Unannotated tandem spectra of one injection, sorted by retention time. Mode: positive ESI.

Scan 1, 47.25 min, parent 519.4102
163.0830=9,184.0468=6,297.1021=9,414.9158=9,416.1606=8,474.2873=17,475.4312=8,483.4089=6,501.5585=100,502.5483=11

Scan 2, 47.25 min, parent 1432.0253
704.5227=92,705.5355=2,718.5087=11,728.5417=100,742.5621=13,887.6412=5,911.6035=5,1373.0670=5

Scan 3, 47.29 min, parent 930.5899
469.3816=34,470.4276=26,483.3396=33,484.3637=40,609.6081=14,745.7999=14,872.4912=100,886.6707=13,912.5720=17,913.6053=15

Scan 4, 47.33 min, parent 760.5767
183.9762=100,313.2647=3,431.2563=4,505.2201=4,523.0677=4,575.4512=38,619.4805=7,687.4238=2,705.4344=16,742.5214=6

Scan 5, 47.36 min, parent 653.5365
145.0112=19,201.0630=25,265.1908=30,339.2884=38,341.2335=44,342.3187=100,343.2922=62,371.3584=55,597.3717=38,635.5654=32

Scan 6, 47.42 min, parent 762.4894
184.0282=10,577.5499=23,621.4845=100,622.1880=4

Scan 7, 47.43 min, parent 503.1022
149.0437=87,167.0541=31,221.0826=15,239.0929=10,281.0490=52,299.0594=100,326.9635=6,344.9739=48,359.0255=15,415.0336=8

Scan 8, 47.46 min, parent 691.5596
184.0718=100,185.0754=28,186.0762=12

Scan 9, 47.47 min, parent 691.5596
184.0229=100,184.9991=33,186.0134=14,522.5009=5,567.4610=3,673.5497=17

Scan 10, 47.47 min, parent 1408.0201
704.5379=94,705.5169=100,706.3400=3,718.5460=14,719.6370=15,887.6854=4,888.5695=7,1350.0392=6

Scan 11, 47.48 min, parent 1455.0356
567.4574=32,701.5308=44,705.5413=63,727.3911=50,750.4524=39,751.6411=100,933.4089=36,937.7841=57,1272.1401=30,1395.6912=50

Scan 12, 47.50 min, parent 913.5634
341.3192=5,342.3344=4,367.2033=4,368.3046=5,651.5652=16,652.6226=24,653.5671=100,727.7506=8,728.5479=100,729.3916=4

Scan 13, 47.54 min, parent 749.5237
183.9793=100,389.3303=14,497.2909=17,564.5836=17,567.4852=16,577.5044=49,608.3817=29,690.5018=28,691.4930=80,731.5220=74

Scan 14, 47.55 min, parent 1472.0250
690.1661=25,704.5989=29,705.5859=31,718.5792=42,730.5801=92,742.6458=100,743.5804=36,744.6367=65,766.6456=25,767.6611=29

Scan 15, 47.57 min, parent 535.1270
237.1426=6,405.3790=4,445.4764=4,475.2671=6,503.0921=100,503.8255=6,516.5800=28,517.4641=49,518.3075=9,519.0495=7

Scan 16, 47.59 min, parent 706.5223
184.0354=100,185.0166=21,186.0216=10

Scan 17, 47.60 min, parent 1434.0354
704.5530=90,705.5321=13,706.4979=7,718.6125=15,728.5791=8,729.6321=16,730.5535=100,744.5879=13,887.4871=6,1375.0580=5

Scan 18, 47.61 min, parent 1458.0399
704.4565=79,718.5911=11,728.5151=67,729.5497=9,730.5271=64,742.6010=6,744.6267=7,754.5486=100,768.6081=13,1398.9919=8

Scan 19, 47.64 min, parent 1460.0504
704.5164=8,705.5897=12,706.4868=10,729.5140=9,730.5095=100,731.5645=10,744.5713=14,754.5400=11,755.5140=13,756.5145=10

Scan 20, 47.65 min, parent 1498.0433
704.6774=23,706.4435=44,726.5834=28,731.4878=23,743.3669=33,755.7968=34,766.5870=62,768.6571=36,792.8705=35,805.1998=100

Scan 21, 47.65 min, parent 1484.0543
704.6241=17,729.5937=12,730.5457=83,744.6569=12,754.5356=100,755.5646=11,756.6305=6,768.6319=10,780.5386=20,1425.0735=8

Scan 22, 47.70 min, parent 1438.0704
704.5481=41,705.5785=26,706.5520=42,707.5914=27,718.6279=21,731.6266=45,732.5780=43,733.6973=36,734.6624=100,748.6688=28

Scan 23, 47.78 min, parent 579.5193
239.1660=6,240.1934=10,248.2362=5,265.1920=13,266.2183=20,267.1950=10,322.2186=5,323.2328=5,505.5879=7,579.5126=100

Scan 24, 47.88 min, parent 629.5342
203.1848=4,204.1592=3,269.2751=4,270.1740=6,271.2415=3,341.2828=50,342.2845=100,343.2691=63,344.3312=3,611.4328=5

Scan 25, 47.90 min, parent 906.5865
355.0455=32,429.1642=39,577.4988=26,578.5010=86,579.5743=93,609.4722=27,646.7251=56,848.5458=30,888.6605=100,889.7107=68

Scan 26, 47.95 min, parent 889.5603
342.3983=4,344.3009=4,627.6473=19,628.5253=33,629.5433=100,704.6125=33,717.6254=5,791.5886=4,871.6044=18,872.5754=7

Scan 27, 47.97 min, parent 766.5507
183.9824=100,577.5372=28,579.6412=6,592.4787=8,594.6156=51,595.9352=10,625.5610=10,668.6390=8,748.5270=17,749.6440=11

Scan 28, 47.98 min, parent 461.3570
85.0737=23,99.1114=29,113.0945=6,141.0516=58,149.0216=8,155.0816=51,289.0919=100,303.0554=84,307.1994=29,321.1602=23

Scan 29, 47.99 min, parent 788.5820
183.9790=30,603.5020=100,604.3933=2,647.5048=13,730.5216=12,770.6377=5

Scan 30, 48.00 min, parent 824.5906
183.9648=12,496.3190=13,497.3516=19,498.3325=14,577.5161=100,578.3032=6,639.5242=78,683.5494=2,806.5192=9

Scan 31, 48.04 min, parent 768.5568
183.9888=100,185.0508=5,382.3156=2,384.2044=5,551.4644=39,583.5210=2,596.5909=3,627.5278=12,709.5864=5,750.5593=12

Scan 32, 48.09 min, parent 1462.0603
730.5422=57,731.5229=100,732.5342=59,744.6074=8,745.5312=13,746.5151=8,913.6085=3,914.5901=5,915.6042=5,1403.0229=5

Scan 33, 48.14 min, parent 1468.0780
730.6165=28,731.6816=4,738.5852=100,739.2576=8,744.7719=5,764.6383=11,897.8621=4,913.6218=4,1110.7881=5,1450.1395=4

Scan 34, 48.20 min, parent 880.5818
183.9746=100,185.0143=21,186.0774=17,577.5851=15,711.7053=18,793.5585=39,794.5028=14,820.6246=21,822.6156=16,862.5889=49

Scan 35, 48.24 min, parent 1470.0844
716.7091=54,730.7234=60,731.5718=93,732.5923=53,738.6484=73,739.6376=71,740.5249=84,745.6272=100,766.6656=83,1411.0481=47

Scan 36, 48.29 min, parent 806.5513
184.0192=100,185.0008=24,186.0110=8,422.2359=17,577.5586=4,665.6887=3,788.5748=4

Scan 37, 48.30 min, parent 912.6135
283.0351=5,650.4875=12,651.5295=13,652.5548=44,653.5771=11,727.5594=100,852.5347=5,854.6421=37,894.4800=32,895.6000=9

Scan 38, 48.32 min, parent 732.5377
184.0182=100,184.9971=31,185.9830=12

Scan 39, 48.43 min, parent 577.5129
121.1384=3,123.1134=3,151.1044=4,239.1848=26,247.1975=13,265.1894=50,266.1353=2,321.3200=9,503.4588=8,577.5206=100

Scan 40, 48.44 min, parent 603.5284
149.1038=6,163.2069=6,247.1230=9,263.1694=19,265.1689=36,267.2279=9,319.2158=25,321.2027=12,529.4924=16,603.5264=100

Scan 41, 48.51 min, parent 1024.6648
264.1550=3,471.4693=3,520.5175=25,538.3640=7,682.6416=10,700.5582=6,844.7935=10,862.6064=19,966.8217=3,1006.6903=100

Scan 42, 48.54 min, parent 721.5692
124.9991=3,184.0719=100,185.0754=27,186.0760=11

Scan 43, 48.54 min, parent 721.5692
183.9821=100,185.0024=34,186.0254=13,703.5383=27

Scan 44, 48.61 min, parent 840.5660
183.9922=6,544.4670=5,627.5263=3,652.5641=5,653.5833=26,654.5858=25,655.5449=100,671.4929=2,699.6902=3,822.4908=5

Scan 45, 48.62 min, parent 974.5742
598.5003=16,614.3746=17,627.6681=100,714.6066=29,758.4442=13,780.6312=27,833.3290=13,916.6599=13,956.7900=46,957.7844=13

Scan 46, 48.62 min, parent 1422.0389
692.5359=90,706.5197=15,730.5415=100,731.2064=5,744.5930=12,875.6591=6,913.7407=6,1362.9807=5

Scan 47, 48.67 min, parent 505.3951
184.2368=30,282.9682=19,343.0253=22,445.3350=23,447.4650=32,449.2861=18,460.3835=30,461.4069=24,487.3765=100,488.5210=55

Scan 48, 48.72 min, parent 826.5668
184.0157=100,498.4489=8,524.4501=3,540.3517=5,627.5554=6,641.6318=14,643.5758=2,739.4922=4,767.5302=10,808.6201=27

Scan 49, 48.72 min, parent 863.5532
95.0847=5,124.9995=5,184.0717=100,185.0758=10,282.9004=5,380.3931=5,501.8793=5,613.6735=5,678.5457=29,719.5558=5

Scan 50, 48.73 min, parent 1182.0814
323.2092=13,571.1113=15,601.3645=28,673.2802=14,701.2028=33,730.6538=13,1122.8688=11,1127.9581=13,1164.3464=33,1165.0527=100

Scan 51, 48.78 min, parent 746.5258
183.9971=100,364.2563=4,494.3875=3,563.5481=4,575.6105=4,605.4656=20,687.5454=10,688.5499=8,728.5437=29,729.5145=4

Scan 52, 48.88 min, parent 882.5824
184.0105=100,184.9794=24,185.9434=7,570.3226=4,571.3520=4,697.6614=3,784.6606=3,795.4878=7,864.4967=20

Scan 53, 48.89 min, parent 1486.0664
730.5517=90,744.5623=12,756.5337=100,757.3026=3,770.5546=13,780.5997=2,781.5494=3,913.6104=4,939.6504=6,1426.9858=6

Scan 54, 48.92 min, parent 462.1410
149.0434=16,225.0428=7,318.1849=7,341.0186=11,342.0148=39,359.0263=24,360.0255=100,430.0873=12,446.9333=6,447.7229=6

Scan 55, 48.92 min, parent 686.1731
184.0717=80,185.0758=7,223.0610=20,225.0403=8,281.0474=16,285.0067=24,299.0596=30,355.0667=100,359.0293=7,545.4545=8

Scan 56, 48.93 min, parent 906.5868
341.1246=11,355.1732=17,429.0658=24,719.6434=11,776.4651=13,847.6600=13,848.7053=14,864.4448=11,888.4873=100,889.6013=24

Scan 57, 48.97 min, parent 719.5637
184.0182=100,185.0169=17,359.1942=3,362.1775=8,702.5474=25

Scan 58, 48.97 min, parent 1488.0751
730.5466=58,731.5118=95,732.5245=53,745.5488=10,756.5559=60,757.5378=100,758.5204=69,771.5320=12,772.5931=12,1429.0487=13

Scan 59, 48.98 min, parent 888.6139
627.5528=22,628.5190=8,629.5690=49,703.4595=5,704.6331=100,803.4330=4,829.5897=10,830.8425=4,831.5367=72,871.6237=8

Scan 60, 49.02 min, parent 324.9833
127.0745=44,137.0320=27,250.9429=39,253.0260=28,265.2825=26,267.1425=50,283.2050=31,289.1729=58,307.2787=100,308.1911=75

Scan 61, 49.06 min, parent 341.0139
73.0644=6,95.0632=11,109.1500=10,111.1413=10,125.1050=6,249.1659=11,267.2212=18,323.2423=11,324.9806=100,325.9953=65

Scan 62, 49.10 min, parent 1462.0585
706.5597=5,730.5601=65,731.5400=100,732.5652=60,744.6122=12,745.5895=14,746.5753=13,756.5811=7,757.6809=6,1403.0403=8

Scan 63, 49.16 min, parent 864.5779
184.0357=100,185.0395=12,554.4670=6,555.3910=7,679.5742=4,680.5829=38,681.5662=2,682.6091=8,847.7084=2

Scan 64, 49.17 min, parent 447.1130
149.0219=10,149.0437=23,151.0413=6,227.0352=6,342.0136=11,343.0133=40,359.0238=18,360.0260=16,361.0237=100,431.0820=10

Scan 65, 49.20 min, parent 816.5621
183.9970=45,185.0471=9,627.6270=7,629.6403=43,630.6086=29,631.5576=100,673.6064=5,675.5482=13,758.5933=18,798.6166=10

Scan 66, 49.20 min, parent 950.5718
603.5602=20,610.6917=13,756.7468=100,809.8070=13,840.6633=13,852.7184=16,872.3007=20,890.7159=13,892.3740=23,932.7461=42

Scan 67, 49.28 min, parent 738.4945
95.0849=4,119.0848=3,121.1003=3,124.9989=3,135.1157=3,184.0718=100,203.1777=3,237.2191=3,311.2557=20,597.4827=19

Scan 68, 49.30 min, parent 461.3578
99.0801=17,141.1543=27,155.1382=18,287.2649=4,289.0785=56,303.1259=43,307.2431=10,321.1529=5,445.0630=100,445.8424=7

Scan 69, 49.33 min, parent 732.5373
184.0489=100,185.0075=30,186.0196=11

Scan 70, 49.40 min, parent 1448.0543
692.6359=16,718.5428=91,730.5365=100,731.3735=5,732.6270=12,744.5911=14,756.5896=24,901.6654=5,913.6385=5,1389.0225=4

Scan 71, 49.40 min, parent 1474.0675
718.5286=91,719.3280=3,732.5203=12,756.5555=100,770.5609=14,901.5989=5,939.6187=6,1415.0275=5

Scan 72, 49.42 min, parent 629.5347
203.0955=4,265.1539=3,269.2130=4,270.1768=6,271.2310=4,341.2744=53,342.2568=100,343.2567=61,344.1959=5,345.3159=4

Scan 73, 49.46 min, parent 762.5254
184.0256=33,550.3511=2,577.5050=100,578.1797=4,621.4725=69,744.4487=2

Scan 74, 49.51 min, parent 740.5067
183.9801=5,597.5069=9,598.5743=15,599.4791=100,600.4628=3,681.4329=12

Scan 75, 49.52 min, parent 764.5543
183.9700=100,184.9812=2,577.4613=3,578.6104=4,579.5516=17,581.5928=3,622.5834=3,623.4933=79,624.1501=2,746.5432=5

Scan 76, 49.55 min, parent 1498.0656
718.5223=91,719.2395=4,732.5768=13,780.5465=100,781.2197=4,794.5907=13,901.6002=5,963.5824=6,1439.0881=6

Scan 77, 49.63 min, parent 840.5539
653.5795=12,654.6055=16,655.5878=100,656.4354=3

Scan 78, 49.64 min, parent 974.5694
390.1803=6,538.4336=6,697.3318=9,780.6447=100,806.7000=11,807.7185=6,840.3955=7,916.4921=7,956.8043=26,957.7758=8

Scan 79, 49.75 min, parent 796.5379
184.0121=100,478.4055=3,611.5406=9,613.5785=7,655.6517=6,736.5547=6,737.4860=19,738.5251=3,778.5272=71,779.5540=4

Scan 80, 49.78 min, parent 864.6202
184.0592=42,554.3466=3,679.5835=100,680.1937=7,681.4825=4,804.6337=3,805.6315=2,806.6854=13,846.5637=4

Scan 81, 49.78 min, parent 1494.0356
688.5590=20,713.6846=36,714.6235=65,730.6450=78,738.4973=40,744.6275=21,764.6343=100,780.6201=65,781.6421=19,1435.0145=36

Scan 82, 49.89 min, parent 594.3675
104.1063=87,184.0717=100,594.3744=7

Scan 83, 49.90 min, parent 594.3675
184.0525=100,336.2632=3,371.2207=5,411.3683=3,453.3672=6,472.2835=3,517.3958=3,550.1320=3,576.4554=19,577.4006=11

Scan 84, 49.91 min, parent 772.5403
183.9710=37,387.2656=3,496.3592=2,587.5602=3,589.4526=6,631.5261=100,632.4440=4,713.4808=38,714.5255=6,754.6322=21

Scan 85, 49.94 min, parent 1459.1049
703.6135=42,704.5845=47,756.5896=76,757.5498=72,770.6086=10,771.6976=9,939.6583=68,940.6213=100,941.5184=3,1401.0979=4

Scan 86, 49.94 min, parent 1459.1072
685.6264=3,703.6012=59,717.6615=4,756.5668=87,770.5984=10,939.5973=100,940.2513=3

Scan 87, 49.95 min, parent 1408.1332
686.6489=3,703.6265=58,704.6086=100,705.5873=58,706.2119=3,717.7294=3,718.6251=5,886.5966=30,887.6665=66,888.6663=52

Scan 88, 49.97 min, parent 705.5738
124.9990=3,184.0718=100,185.0753=26,186.0760=11

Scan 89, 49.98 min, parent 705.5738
183.9883=100,184.9678=32,185.9738=12,687.5350=17

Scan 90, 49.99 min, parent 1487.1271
703.6002=31,704.5891=50,705.6113=24,782.5848=46,783.5830=91,784.5862=61,797.7181=11,965.6422=38,966.6445=100,967.6198=86

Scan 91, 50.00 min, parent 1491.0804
703.5773=81,707.5981=10,735.5611=16,784.5277=12,786.8877=12,788.5360=96,802.7008=19,970.6199=15,971.6813=100,1139.5990=10

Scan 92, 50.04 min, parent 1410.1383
703.6069=38,704.6246=96,705.5974=91,706.5706=100,707.6458=50,886.8337=9,887.7045=31,888.6761=55,889.6240=90,890.6293=65

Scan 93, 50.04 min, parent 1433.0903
685.6271=4,703.5731=57,717.6569=6,730.5046=74,731.1410=3,744.4991=10,833.5134=2,913.5355=100,914.5992=3,1374.0591=3

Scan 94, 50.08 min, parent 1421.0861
685.6862=2,703.5409=59,717.6097=6,718.5288=77,732.5424=11,886.6936=2,901.5413=100

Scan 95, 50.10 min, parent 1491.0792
703.5898=23,704.6881=5,717.6776=4,788.6098=3,789.7546=5,790.5688=100,804.5929=7,971.6372=4,972.6819=7,973.6128=40

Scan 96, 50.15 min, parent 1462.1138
704.5850=48,705.6431=38,706.5876=36,756.6431=37,757.5808=70,758.5804=84,759.6848=46,940.6281=58,941.6407=100,942.7443=66

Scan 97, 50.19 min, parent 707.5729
124.9990=3,184.0718=100,185.0753=25,186.0761=16,187.0798=5

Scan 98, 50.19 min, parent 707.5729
184.0220=100,184.9913=31,185.9859=28,186.9627=8,187.9313=2,689.5922=15

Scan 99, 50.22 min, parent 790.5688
184.0587=100,480.3449=5,603.5739=6,604.5920=7,605.5641=39,607.5323=6,647.5328=5,648.5566=11,649.5023=67,731.4745=5

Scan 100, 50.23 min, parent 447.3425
85.0925=15,99.0732=15,141.0374=66,149.0181=5,289.0170=100,307.1249=28,429.3455=3,431.1411=3

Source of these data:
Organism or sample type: Mus musculus
Preparation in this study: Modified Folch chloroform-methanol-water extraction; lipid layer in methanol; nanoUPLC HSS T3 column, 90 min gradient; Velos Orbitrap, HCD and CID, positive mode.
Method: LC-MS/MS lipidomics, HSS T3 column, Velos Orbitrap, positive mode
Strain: C57BL/6J
Material: lung
Title: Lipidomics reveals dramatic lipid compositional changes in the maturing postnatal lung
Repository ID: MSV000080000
